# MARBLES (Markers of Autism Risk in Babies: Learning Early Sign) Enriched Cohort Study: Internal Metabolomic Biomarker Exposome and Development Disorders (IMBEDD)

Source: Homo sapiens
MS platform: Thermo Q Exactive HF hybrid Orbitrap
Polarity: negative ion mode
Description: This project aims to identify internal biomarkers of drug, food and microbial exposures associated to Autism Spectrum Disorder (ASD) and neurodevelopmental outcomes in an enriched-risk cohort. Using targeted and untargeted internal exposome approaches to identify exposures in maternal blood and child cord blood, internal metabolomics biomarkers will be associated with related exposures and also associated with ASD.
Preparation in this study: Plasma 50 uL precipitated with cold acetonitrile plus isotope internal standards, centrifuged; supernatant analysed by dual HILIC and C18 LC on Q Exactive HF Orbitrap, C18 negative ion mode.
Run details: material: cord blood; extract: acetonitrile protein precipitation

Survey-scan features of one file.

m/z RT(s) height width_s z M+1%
239.551 19 2.8e4 2 - -
396.848 19 1.7e4 6 - -
354.001 19 1.3e4 3 - -
342.876 19 6.7e3 2 - -
117.278 19 1.5e5 3 - -
316.886 19 2.2e4 1 - -
240.057 19 1.9e4 3 - -
355.996 19 1.8e4 1 - -
205.035 19 1.6e4 2 - -
116.043 19 1.6e4 12 - -
224.564 19 2.4e5 2 2 17
223.054 19 6.3e4 4 2 27
240.585 19 3.6e4 4 - -
316.869 19 2.7e4 3 - -
211.134 19 1.9e4 7 - -
285.896 19 1.7e4 4 - -
232.887 19 1.6e4 3 - -
345.871 19 1.0e4 2 - -
260.873 19 1.9e5 5 - -
117.299 19 8.4e4 2 - -
352.874 19 7.7e4 7 1 17
314.877 19 6.1e4 3 - -
456.808 19 5.0e4 3 - -
338.913 19 4.8e4 4 - -
214.930 19 3.9e4 5 - -
208.974 19 3.6e4 4 - -
117.237 19 3.1e4 1 - -
167.056 19 2.3e4 7 - -
217.909 19 2.3e4 2 - -
620.723 19 2.1e4 3 - -
308.867 19 2.0e4 2 - -
232.883 19 1.9e4 3 - -
97.959 20 1.4e5 4 - -
351.998 20 1.2e5 5 - -
238.579 20 1.0e5 4 - -
196.923 20 1.0e5 2 - -
247.585 20 9.2e4 3 - -
196.885 20 7.3e4 2 - -
354.994 20 7.2e4 6 - -
218.905 20 7.1e4 3 - -
248.960 20 6.9e4 7 - -
114.933 20 6.8e4 3 - -
478.790 20 5.7e4 2 - -
356.993 20 5.7e4 3 - -
334.864 20 5.6e4 5 - -
284.897 20 4.9e4 3 - -
456.821 20 4.1e4 3 - -
128.045 20 3.9e4 19 - -
287.079 20 3.7e4 1 - -
253.083 20 3.5e4 2 - -
128.932 20 3.3e4 4 - -
348.999 20 3.1e4 3 - -
282.086 20 3.0e4 2 - -
215.023 20 2.8e4 13 - -
252.057 20 2.5e4 3 - -
458.801 20 2.5e4 3 - -
221.038 20 2.2e4 3 - -
253.566 20 2.1e4 5 - -
195.927 20 1.9e4 2 - -
106.006 20 1.6e4 2 - -
272.056 20 1.0e4 2 - -
393.865 20 9.8e3 1 - -
117.279 20 2.3e5 2 - -
192.948 20 1.5e5 3 - -
352.997 20 1.4e5 5 - -
358.841 20 1.2e5 2 - -
336.859 20 1.1e5 3 - -
270.925 20 1.1e5 3 - -
254.917 20 1.1e5 4 - -
254.072 20 1.0e5 4 - -
282.917 20 9.7e4 5 - -
247.073 20 7.8e4 4 2 28
232.078 20 7.4e4 3 - -
117.259 20 7.3e4 3 - -
500.772 20 5.5e4 2 - -
402.805 20 4.6e4 3 - -
202.904 20 4.3e4 3 - -
441.962 20 3.7e4 3 - -
479.178 20 3.6e4 3 - -
130.974 20 3.1e4 2 - -
338.855 20 2.4e4 3 - -
442.970 20 2.4e4 1 - -
176.933 20 2.3e4 1 - -
196.932 20 2.2e4 2 - -
576.758 20 2.1e4 3 - -
106.007 20 8.9e3 2 - -
232.059 20 2.1e5 4 2 19
142.983 20 1.9e5 2 - -
225.060 20 1.4e5 4 2 36
356.861 20 1.2e5 4 - -
344.006 20 8.4e4 6 - -
252.915 20 6.6e4 3 - -
221.084 20 6.5e4 4 - -
380.823 20 6.4e4 4 - -
334.879 20 6.3e4 3 - -
232.050 20 6.2e4 3 2 39
452.849 20 5.8e4 5 - -
178.942 20 5.0e4 5 - -
304.899 20 4.8e4 5 - -
248.081 20 3.8e4 4 - -
137.046 20 3.5e4 2 - -
434.826 20 3.3e4 2 - -
404.855 20 3.2e4 3 - -
273.080 20 3.1e4 4 - -
325.239 20 3.1e4 13 - -
463.945 20 3.1e4 2 - -
297.244 20 2.9e4 6 - -
598.740 20 2.7e4 1 - -
522.754 20 2.7e4 2 - -
246.567 20 2.4e4 2 - -
240.887 20 2.4e4 2 - -
544.735 20 2.3e4 3 - -
449.131 20 1.4e4 2 - -
134.895 20 1.3e4 2 - -
345.999 20 1.3e4 9 - -
320.873 20 1.2e4 4 - -
262.869 20 1.2e4 4 - -
357.851 20 1.2e4 2 - -
247.083 20 3.6e5 4 - -
117.281 20 2.1e5 1 - -
280.116 20 1.3e5 3 2 19
304.053 20 1.3e5 4 2 43
253.065 20 7.7e4 4 - -
117.260 20 6.5e4 2 - -
232.935 20 6.4e4 4 - -
374.856 20 5.8e4 6 - -
287.612 20 5.0e4 4 - -
280.612 20 4.8e4 3 - -
288.620 20 4.8e4 2 - -
175.937 20 4.6e4 2 - -
176.002 20 4.5e4 3 - -
328.861 20 4.4e4 5 - -
180.943 20 4.2e4 4 - -
166.943 20 4.0e4 4 - -
255.080 20 3.8e4 4 2 23
114.990 20 3.6e4 6 - -
594.781 20 3.5e4 2 - -
182.057 20 3.1e4 2 - -
143.108 20 3.0e4 3 - -
218.112 20 2.7e4 2 - -
171.066 20 2.6e4 2 - -
369.832 20 2.6e4 1 - -
322.905 20 2.3e4 3 - -
173.987 20 2.2e4 3 - -
316.948 20 2.1e4 4 - -
233.067 20 2.1e4 5 - -
189.077 20 1.3e4 4 - -
315.889 20 1.2e4 5 - -
218.914 20 1.2e4 2 - -
227.165 20 1.1e4 4 - -
153.092 20 1.1e4 3 - -
208.495 20 1.1e4 6 - -
167.071 20 1.0e4 2 - -
186.930 21 3.1e5 4 - -
314.889 21 1.2e5 8 - -
154.919 21 1.0e5 6 - -
127.948 21 9.1e4 5 - -
236.912 21 7.5e4 8 - -
137.025 21 7.4e4 4 - -
274.897 21 7.1e4 7 - -
117.283 21 6.5e4 2 - -
353.996 21 4.9e4 5 - -
244.059 21 4.6e4 4 - -
117.285 21 3.5e4 2 - -
183.103 21 2.8e4 2 - -
159.066 21 2.8e4 2 - -
106.041 21 2.5e4 2 - -
258.056 21 2.4e4 3 - -
158.061 21 2.3e4 3 - -
99.926 21 2.2e4 2 - -
143.916 21 1.2e4 2 - -
125.024 21 1.1e4 6 - -
294.871 21 1.1e4 7 - -
180.973 21 2.3e5 4 - -
240.083 21 1.7e5 4 - -
194.906 21 1.4e5 11 - -
225.070 21 1.0e5 4 - -
117.301 21 9.7e4 2 - -
130.087 21 6.5e4 19 - -
132.030 21 4.4e4 4 - -
258.894 21 4.1e4 6 - -
404.310 21 4.1e4 7 - -
117.286 21 3.8e4 2 - -
498.792 21 3.7e4 4 - -
155.071 21 3.6e4 3 - -
370.869 21 3.5e4 10 - -
156.916 21 3.2e4 4 - -
228.970 21 2.5e4 3 - -
411.982 21 2.2e4 3 - -
368.842 21 2.0e4 1 - -
99.009 21 1.1e4 8 - -
118.942 21 1.6e5 6 - -
217.108 21 1.6e5 26 - -
122.976 21 1.0e5 18 - -
246.065 21 8.6e4 3 - -
117.257 21 5.8e4 6 - -
360.895 21 5.3e4 8 - -
378.843 21 4.5e4 4 - -
131.035 21 3.6e4 4 - -
287.079 21 3.5e4 1 - -
